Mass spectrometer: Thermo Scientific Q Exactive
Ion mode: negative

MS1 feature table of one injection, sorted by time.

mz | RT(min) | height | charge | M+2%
98.967 | 8.93 | 3.3e5 | - | -
130.029 | 8.94 | 3.7e5 | - | -
130.039 | 8.95 | 1.3e6 | - | -
126.905 | 8.95 | 5.6e5 | - | -
119.017 | 8.95 | 1.2e6 | - | -
130.145 | 8.95 | 4.4e5 | - | -
131.035 | 8.97 | 4.4e5 | - | -
215.129 | 8.97 | 3.6e5 | - | -
114.936 | 8.99 | 6.8e5 | - | -
73.029 | 8.99 | 4.1e5 | - | -
115.076 | 9.00 | 3.3e5 | 1 | -
132.094 | 9.00 | 2.2e5 | - | -
126.905 | 9.01 | 5.9e5 | - | -
130.030 | 9.01 | 5.6e5 | - | -
226.075 | 9.01 | 4.5e5 | 1 | -
73.029 | 9.01 | 4.0e5 | - | -
306.050 | 9.01 | 3.4e5 | - | -
164.006 | 9.02 | 1.9e5 | - | -
131.084 | 9.03 | 4.4e5 | - | -
116.973 | 9.03 | 3.7e5 | - | -
115.077 | 9.06 | 3.4e5 | - | -
170.080 | 9.06 | 2.6e5 | - | -
126.905 | 9.07 | 5.2e5 | - | -
131.035 | 9.08 | 3.5e5 | - | -
130.143 | 9.09 | 5.2e5 | - | -
132.091 | 9.09 | 4.8e5 | 1 | -
201.113 | 9.09 | 4.3e5 | - | -
115.077 | 9.13 | 3.3e5 | - | -
126.905 | 9.17 | 5.3e5 | - | -
115.077 | 9.17 | 3.0e5 | - | -
129.056 | 9.18 | 3.6e5 | - | -
101.024 | 9.20 | 4.0e5 | 1 | -
106.041 | 9.20 | 2.1e5 | - | -
130.144 | 9.21 | 5.0e5 | - | -
130.143 | 9.21 | 3.8e5 | - | -
115.077 | 9.22 | 3.1e5 | - | -
130.031 | 9.25 | 4.4e5 | - | -
101.024 | 9.25 | 4.0e5 | - | -
140.964 | 9.27 | 2.7e5 | - | -
128.036 | 9.28 | 1.1e6 | - | -
73.029 | 9.28 | 3.5e5 | - | -
130.029 | 9.28 | 1.8e5 | - | -
130.040 | 9.29 | 1.3e6 | - | -
140.963 | 9.29 | 2.8e5 | - | -
126.905 | 9.30 | 5.3e5 | - | -
156.991 | 9.30 | 5.1e5 | - | -
130.145 | 9.31 | 3.4e5 | - | -
130.041 | 9.32 | 1.1e6 | 1 | -
140.965 | 9.32 | 2.5e5 | - | -
115.077 | 9.33 | 3.0e5 | 1 | -
130.134 | 9.34 | 1.3e6 | 1 | -
101.024 | 9.34 | 4.4e5 | 1 | -
141.070 | 9.34 | 2.8e5 | - | -
130.144 | 9.35 | 4.6e5 | - | -
126.905 | 9.36 | 5.2e5 | - | -
140.963 | 9.36 | 2.6e5 | - | -
130.041 | 9.39 | 1.1e6 | - | -
130.031 | 9.39 | 4.5e5 | - | -
130.135 | 9.40 | 1.3e6 | 1 | -
141.070 | 9.40 | 2.9e5 | - | -
130.030 | 9.41 | 4.7e5 | - | -
140.962 | 9.41 | 2.4e5 | - | -
126.905 | 9.42 | 4.8e5 | - | -
101.024 | 9.43 | 4.3e5 | - | -
130.031 | 9.44 | 4.0e5 | - | -
116.935 | 9.44 | 3.8e5 | - | -
140.964 | 9.44 | 2.9e5 | - | -
130.144 | 9.45 | 4.9e5 | - | -
126.905 | 9.46 | 4.8e5 | - | -
140.963 | 9.46 | 2.7e5 | - | -
130.041 | 9.47 | 1.2e6 | - | -
130.135 | 9.48 | 1.3e6 | 1 | -
130.040 | 9.49 | 1.4e6 | - | -
130.030 | 9.49 | 4.8e5 | - | -
140.963 | 9.49 | 2.9e5 | - | -
124.984 | 9.51 | 4.4e5 | - | -
116.935 | 9.52 | 3.9e5 | - | -
115.077 | 9.52 | 2.9e5 | - | -
116.973 | 9.53 | 3.6e5 | - | -
130.041 | 9.54 | 1.0e6 | 1 | -
288.077 | 9.54 | 3.0e5 | - | -
140.965 | 9.54 | 2.3e5 | - | -
130.145 | 9.56 | 4.8e5 | - | -
130.030 | 9.58 | 4.5e5 | - | -
126.905 | 9.58 | 4.4e5 | - | -
141.070 | 9.58 | 3.0e5 | - | -
134.865 | 9.59 | 1.2e6 | - | -
136.863 | 9.59 | 5.3e5 | - | -
130.031 | 9.59 | 3.9e5 | - | -
223.798 | 9.59 | 1.5e5 | - | -
130.040 | 9.60 | 1.2e6 | - | -
130.136 | 9.62 | 3.0e5 | - | -
143.991 | 9.62 | 2.1e5 | - | -
130.040 | 9.65 | 1.0e6 | - | -
140.963 | 9.65 | 3.1e5 | - | -
130.143 | 9.65 | 1.6e5 | - | -
130.040 | 9.67 | 8.8e5 | - | -
116.935 | 9.67 | 3.7e5 | - | -
129.056 | 9.68 | 3.9e5 | - | -
130.031 | 9.69 | 2.9e5 | - | -
130.135 | 9.70 | 8.1e5 | - | -
131.035 | 9.71 | 2.3e5 | - | -
130.041 | 9.72 | 5.4e5 | - | -
140.964 | 9.73 | 3.2e5 | - | -
130.134 | 9.75 | 6.3e5 | - | -
123.989 | 9.78 | 1.7e5 | - | -
130.030 | 9.79 | 2.0e5 | - | -
218.006 | 9.80 | 4.6e5 | - | -
141.071 | 9.80 | 2.8e5 | - | -
130.144 | 9.82 | 1.8e5 | - | -
140.964 | 9.83 | 3.1e5 | - | -
299.006 | 9.83 | 3.0e5 | - | -
236.971 | 9.83 | 2.7e5 | - | -
143.021 | 9.83 | 2.2e5 | - | -
115.004 | 9.84 | 2.3e5 | - | -
234.976 | 9.85 | 7.0e5 | - | -
130.031 | 9.85 | 1.7e5 | - | -
201.026 | 9.86 | 9.2e5 | - | -
130.134 | 9.86 | 4.1e5 | 1 | -
223.020 | 9.86 | 3.5e5 | - | -
141.070 | 9.86 | 3.1e5 | - | -
140.964 | 9.87 | 3.0e5 | - | -
130.135 | 9.90 | 3.8e5 | - | -
515.102 | 9.92 | 3.4e5 | 1 | 9
337.045 | 9.93 | 2.5e5 | - | -
174.992 | 9.93 | 1.4e6 | - | -
231.124 | 9.94 | 3.6e5 | 1 | -
132.982 | 9.95 | 5.7e5 | - | -
322.069 | 9.95 | 4.9e5 | 1 | -
319.095 | 9.95 | 2.0e5 | - | -
129.019 | 9.96 | 4.5e5 | 1 | -
259.073 | 9.97 | 4.2e5 | 1 | -
90.971 | 9.97 | 3.9e5 | - | -
243.124 | 9.97 | 2.4e5 | - | -
100.986 | 9.97 | 2.4e5 | - | -
299.092 | 9.97 | 2.4e5 | - | -
142.996 | 9.98 | 3.7e5 | - | -
199.025 | 9.98 | 1.6e5 | - | -
201.113 | 9.99 | 6.4e5 | 1 | -
213.041 | 9.99 | 5.3e5 | 1 | -
221.046 | 9.99 | 3.2e5 | - | -
259.119 | 9.99 | 3.2e5 | 1 | -
241.072 | 9.99 | 2.3e5 | - | -
199.098 | 9.99 | 2.1e5 | - | -
227.093 | 9.99 | 1.7e5 | - | -
231.088 | 9.99 | 1.0e6 | 1 | -
217.108 | 9.99 | 9.0e5 | 1 | -
229.072 | 9.99 | 5.6e5 | 1 | -
116.035 | 9.99 | 4.4e5 | - | -
187.073 | 9.99 | 4.4e5 | - | -
227.056 | 9.99 | 4.2e5 | - | -
229.108 | 9.99 | 4.1e5 | - | -
287.114 | 9.99 | 2.8e5 | - | -
231.099 | 9.99 | 2.7e5 | - | -
207.030 | 9.99 | 2.2e5 | - | -
203.093 | 9.99 | 2.1e5 | - | -
275.078 | 9.99 | 2.0e5 | - | -
271.119 | 9.99 | 1.8e5 | - | -
185.046 | 9.99 | 1.8e5 | - | -
285.098 | 9.99 | 1.7e5 | - | -
144.976 | 9.99 | 1.5e5 | - | -
127.077 | 10.00 | 8.7e5 | - | -
153.019 | 10.00 | 4.2e5 | - | -
157.014 | 10.00 | 4.1e5 | - | -
99.045 | 10.00 | 4.0e5 | - | -
130.135 | 10.00 | 2.5e5 | - | -
521.102 | 10.00 | 2.3e5 | 1 | -
261.098 | 10.00 | 1.7e5 | - | -
203.056 | 10.00 | 9.5e5 | 1 | -
196.062 | 10.00 | 9.1e5 | 1 | -
216.099 | 10.00 | 8.0e5 | 1 | -
518.102 | 10.00 | 6.5e5 | 1 | -
243.051 | 10.00 | 5.9e5 | 1 | -
292.061 | 10.00 | 5.6e5 | - | -
129.056 | 10.00 | 4.7e5 | - | -
257.067 | 10.00 | 3.9e5 | - | -
243.087 | 10.00 | 3.7e5 | 1 | -
199.061 | 10.00 | 3.4e5 | - | -
245.067 | 10.00 | 3.4e5 | - | -
185.082 | 10.00 | 3.1e5 | - | -
197.009 | 10.00 | 3.0e5 | - | -
271.083 | 10.00 | 2.6e5 | - | -
105.019 | 10.00 | 2.5e5 | - | -
247.119 | 10.00 | 2.2e5 | - | -
197.082 | 10.00 | 2.1e5 | - | -
233.103 | 10.00 | 1.7e5 | - | -
289.093 | 10.00 | 1.7e5 | - | -
125.061 | 10.00 | 1.6e5 | - | -
273.062 | 10.00 | 1.5e5 | - | -
187.025 | 10.01 | 1.4e6 | 1 | -
171.066 | 10.01 | 1.1e6 | 1 | -
306.041 | 10.01 | 9.0e5 | - | -
217.072 | 10.01 | 8.8e5 | 1 | -
201.077 | 10.01 | 8.7e5 | 1 | -
215.093 | 10.01 | 8.4e5 | - | -
215.056 | 10.01 | 8.2e5 | 1 | -
309.040 | 10.01 | 6.7e5 | - | -
265.083 | 10.01 | 6.4e5 | - | -
189.077 | 10.01 | 5.7e5 | 1 | -
241.012 | 10.01 | 4.5e5 | - | -
